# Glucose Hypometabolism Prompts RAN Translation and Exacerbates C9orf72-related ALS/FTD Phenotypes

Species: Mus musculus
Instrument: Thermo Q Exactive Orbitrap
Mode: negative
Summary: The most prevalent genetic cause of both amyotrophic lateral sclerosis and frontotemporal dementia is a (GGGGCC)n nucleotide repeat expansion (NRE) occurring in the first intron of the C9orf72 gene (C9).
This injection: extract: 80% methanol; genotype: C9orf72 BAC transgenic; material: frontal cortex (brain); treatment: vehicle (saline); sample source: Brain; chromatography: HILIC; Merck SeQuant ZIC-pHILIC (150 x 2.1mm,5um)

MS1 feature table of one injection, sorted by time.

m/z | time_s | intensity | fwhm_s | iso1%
154.057 | 594 | 4.2e4 | 7 | -
323.072 | 594 | 4.0e4 | 15 | -
144.078 | 594 | 3.8e4 | 10 | -
128.040 | 594 | 2.5e4 | 23 | -
262.005 | 594 | 2.5e4 | 5 | -
154.112 | 594 | 2.4e4 | 10 | -
315.093 | 596 | 2.6e5 | 8 | 15
85.029 | 596 | 2.0e5 | 62 | -
187.109 | 596 | 8.8e4 | 11 | -
72.993 | 596 | 7.6e4 | 92 | -
223.082 | 596 | 4.5e4 | 22 | -
139.007 | 596 | 3.5e4 | 22 | -
329.082 | 596 | 3.2e4 | 12 | -
236.953 | 596 | 3.2e4 | 12 | -
365.116 | 596 | 3.1e4 | 11 | -
143.021 | 596 | 2.9e4 | 11 | -
127.999 | 596 | 2.8e4 | 16 | -
284.268 | 596 | 2.7e4 | 32 | -
239.004 | 597 | 1.8e5 | 12 | -
316.981 | 597 | 1.4e5 | 19 | -
156.998 | 597 | 1.2e5 | 125 | -
174.992 | 597 | 6.3e4 | 27 | -
279.053 | 597 | 6.2e4 | 8 | -
333.995 | 597 | 5.6e4 | 10 | -
121.039 | 597 | 5.3e4 | 77 | -
158.046 | 597 | 4.0e4 | 16 | -
119.030 | 597 | 3.8e4 | 70 | -
256.991 | 597 | 2.9e4 | 13 | -
119.001 | 597 | 2.7e4 | 29 | -
309.046 | 598 | 3.3e5 | 10 | 11
75.009 | 598 | 3.2e5 | 138 | -
334.991 | 598 | 2.4e5 | 12 | 15
326.073 | 598 | 1.0e5 | 10 | -
154.947 | 598 | 6.3e4 | 18 | -
202.083 | 598 | 4.8e4 | 13 | -
271.067 | 598 | 4.2e4 | 5 | -
335.043 | 598 | 3.7e4 | 10 | -
112.056 | 598 | 2.8e4 | 9 | -
175.044 | 598 | 2.7e4 | 15 | -
158.910 | 598 | 2.7e4 | 27 | -
394.958 | 598 | 2.7e4 | 7 | -
336.899 | 598 | 2.5e4 | 11 | -
124.052 | 598 | 2.2e4 | 9 | -
386.972 | 599 | 1.9e5 | 9 | -
135.025 | 599 | 1.6e5 | 12 | -
120.012 | 599 | 1.0e5 | 26 | -
154.015 | 599 | 7.1e4 | 25 | -
135.026 | 599 | 7.0e4 | 6 | -
398.094 | 599 | 4.3e4 | 6 | -
315.984 | 599 | 3.8e4 | 17 | -
286.912 | 599 | 3.8e4 | 12 | -
223.020 | 599 | 3.6e4 | 10 | -
86.025 | 599 | 3.4e4 | 35 | -
345.105 | 599 | 3.0e4 | 19 | -
87.020 | 599 | 2.7e4 | 31 | -
276.932 | 599 | 2.5e4 | 10 | -
232.979 | 601 | 2.5e5 | 15 | -
154.018 | 601 | 1.1e5 | 11 | -
148.033 | 601 | 1.0e5 | 59 | -
365.036 | 601 | 7.1e4 | 16 | -
281.978 | 601 | 6.1e4 | 9 | -
236.065 | 601 | 5.1e4 | 11 | -
312.040 | 601 | 3.4e4 | 10 | -
233.978 | 601 | 3.0e4 | 12 | -
138.031 | 601 | 2.3e4 | 6 | -
437.070 | 602 | 2.5e5 | 9 | 13
383.047 | 602 | 2.2e5 | 15 | -
99.006 | 602 | 2.1e5 | 23 | -
108.012 | 602 | 1.9e5 | 10 | -
194.906 | 602 | 1.6e5 | 11 | -
419.008 | 602 | 1.1e5 | 7 | -
401.057 | 602 | 1.0e5 | 15 | -
100.004 | 602 | 9.2e4 | 122 | -
173.957 | 602 | 8.9e4 | 19 | -
364.985 | 602 | 6.9e4 | 10 | -
174.955 | 602 | 6.6e4 | 16 | -
232.925 | 602 | 6.3e4 | 12 | -
155.071 | 602 | 2.8e4 | 19 | -
128.040 | 602 | 2.7e4 | 7 | -
208.935 | 603 | 2.2e5 | 15 | -
161.009 | 603 | 1.5e5 | 19 | -
191.067 | 603 | 1.3e5 | 12 | -
381.031 | 603 | 1.0e5 | 15 | -
210.932 | 603 | 8.9e4 | 13 | -
243.062 | 603 | 7.3e4 | 11 | -
390.981 | 603 | 6.9e4 | 15 | -
322.113 | 603 | 6.7e4 | 5 | -
320.062 | 603 | 5.5e4 | 25 | -
376.136 | 603 | 5.2e4 | 11 | -
496.986 | 603 | 4.7e4 | 7 | -
216.088 | 603 | 4.6e4 | 12 | -
167.013 | 603 | 4.5e4 | 8 | -
442.962 | 603 | 4.2e4 | 6 | -
154.051 | 603 | 3.8e4 | 28 | -
99.020 | 603 | 3.7e4 | 38 | -
435.054 | 603 | 3.5e4 | 6 | -
202.026 | 603 | 3.0e4 | 23 | -
109.029 | 603 | 2.7e4 | 17 | -
284.045 | 603 | 2.5e4 | 22 | -
155.008 | 603 | 2.4e4 | 22 | -
209.934 | 603 | 2.2e4 | 9 | -
235.953 | 604 | 2.6e5 | 15 | -
182.997 | 604 | 1.2e5 | 18 | -
325.125 | 604 | 1.1e5 | 7 | -
320.026 | 604 | 9.5e4 | 7 | -
300.039 | 604 | 9.3e4 | 18 | -
397.004 | 604 | 7.3e4 | 5 | -
184.061 | 604 | 7.3e4 | 31 | -
320.092 | 604 | 6.6e4 | 11 | -
313.931 | 604 | 5.5e4 | 12 | -
228.009 | 604 | 5.2e4 | 56 | -
280.104 | 604 | 4.8e4 | 10 | -
165.067 | 604 | 4.2e4 | 22 | -
256.020 | 604 | 3.4e4 | 18 | -
138.056 | 604 | 3.1e4 | 19 | -
238.050 | 604 | 3.0e4 | 6 | -
148.044 | 604 | 2.6e4 | 10 | -
214.833 | 604 | 2.5e4 | 7 | -
313.113 | 605 | 3.5e5 | 11 | 12
170.997 | 605 | 2.6e5 | 28 | -
375.950 | 605 | 1.9e5 | 5 | -
149.045 | 605 | 1.7e5 | 10 | -
152.996 | 605 | 1.4e5 | 8 | -
365.135 | 605 | 1.3e5 | 12 | -
460.110 | 605 | 8.4e4 | 4 | -
218.078 | 605 | 7.9e4 | 8 | -
300.131 | 605 | 7.9e4 | 6 | -
321.023 | 605 | 7.8e4 | 6 | -
202.072 | 605 | 6.1e4 | 11 | -
132.868 | 605 | 5.6e4 | 21 | -
193.024 | 605 | 5.2e4 | 34 | -
226.039 | 605 | 5.1e4 | 10 | -
345.023 | 605 | 5.0e4 | 5 | -
160.061 | 605 | 4.3e4 | 29 | -
201.077 | 605 | 4.1e4 | 6 | -
401.130 | 605 | 3.9e4 | 7 | -
245.086 | 605 | 3.3e4 | 7 | -
215.056 | 605 | 3.1e4 | 24 | -
140.046 | 605 | 3.0e4 | 31 | -
229.072 | 605 | 2.9e4 | 5 | -
161.036 | 605 | 2.3e4 | 12 | -
336.105 | 607 | 1.6e5 | 8 | -
245.114 | 607 | 1.4e5 | 11 | -
279.077 | 607 | 1.3e5 | 6 | -
466.123 | 607 | 1.2e5 | 7 | -
286.978 | 607 | 1.1e5 | 15 | -
299.969 | 607 | 1.1e5 | 6 | -
298.971 | 607 | 9.9e4 | 6 | -
372.970 | 607 | 9.3e4 | 10 | -
147.946 | 607 | 6.7e4 | 19 | -
120.035 | 607 | 5.6e4 | 18 | -
141.030 | 607 | 5.2e4 | 32 | -
293.062 | 607 | 4.7e4 | 9 | -
188.104 | 607 | 4.7e4 | 7 | -
360.087 | 607 | 4.5e4 | 10 | -
370.058 | 607 | 4.2e4 | 5 | -
294.054 | 607 | 3.8e4 | 9 | -
175.061 | 607 | 3.5e4 | 16 | -
218.030 | 607 | 3.1e4 | 15 | -
207.030 | 607 | 3.0e4 | 28 | -
371.974 | 607 | 2.8e4 | 6 | -
131.024 | 607 | 2.7e4 | 34 | -
116.935 | 608 | 9.9e4 | 87 | -
401.946 | 608 | 9.3e4 | 5 | -
174.088 | 608 | 7.2e4 | 11 | -
275.089 | 608 | 5.4e4 | 5 | -
188.056 | 608 | 4.2e4 | 8 | -
294.993 | 609 | 3.6e5 | 11 | -
521.033 | 609 | 1.5e5 | 20 | -
125.900 | 609 | 1.3e5 | 19 | -
257.078 | 609 | 1.0e5 | 8 | -
191.056 | 609 | 8.1e4 | 22 | -
490.150 | 609 | 5.1e4 | 5 | -
308.032 | 609 | 4.3e4 | 9 | -
211.001 | 610 | 2.0e5 | 11 | -
114.936 | 610 | 1.7e5 | 151 | -
293.997 | 610 | 9.5e4 | 7 | -
303.051 | 610 | 7.8e4 | 6 | -
106.980 | 610 | 6.2e4 | 7 | -
241.050 | 610 | 2.4e4 | 5 | -
181.038 | 611 | 1.2e5 | 12 | -
101.072 | 611 | 1.2e5 | 9 | -
103.004 | 611 | 1.1e5 | 11 | -
123.009 | 611 | 5.3e4 | 122 | -
937.601 | 612 | 9.0e4 | 6 | -
133.014 | 612 | 8.6e4 | 23 | -
118.918 | 612 | 8.3e4 | 8 | -
243.039 | 612 | 7.9e4 | 9 | -
812.586 | 612 | 7.5e4 | 9 | -
84.045 | 614 | 3.3e5 | 15 | -
125.035 | 614 | 3.3e5 | 14 | -
123.998 | 614 | 2.7e5 | 11 | -
307.067 | 614 | 1.6e5 | 11 | -
335.095 | 614 | 6.8e4 | 12 | -
205.072 | 615 | 3.6e5 | 11 | -
122.025 | 615 | 1.8e5 | 22 | -
106.981 | 615 | 1.3e5 | 11 | -
273.000 | 615 | 1.1e5 | 20 | -
144.823 | 615 | 9.9e4 | 13 | -
520.105 | 615 | 3.9e4 | 7 | -
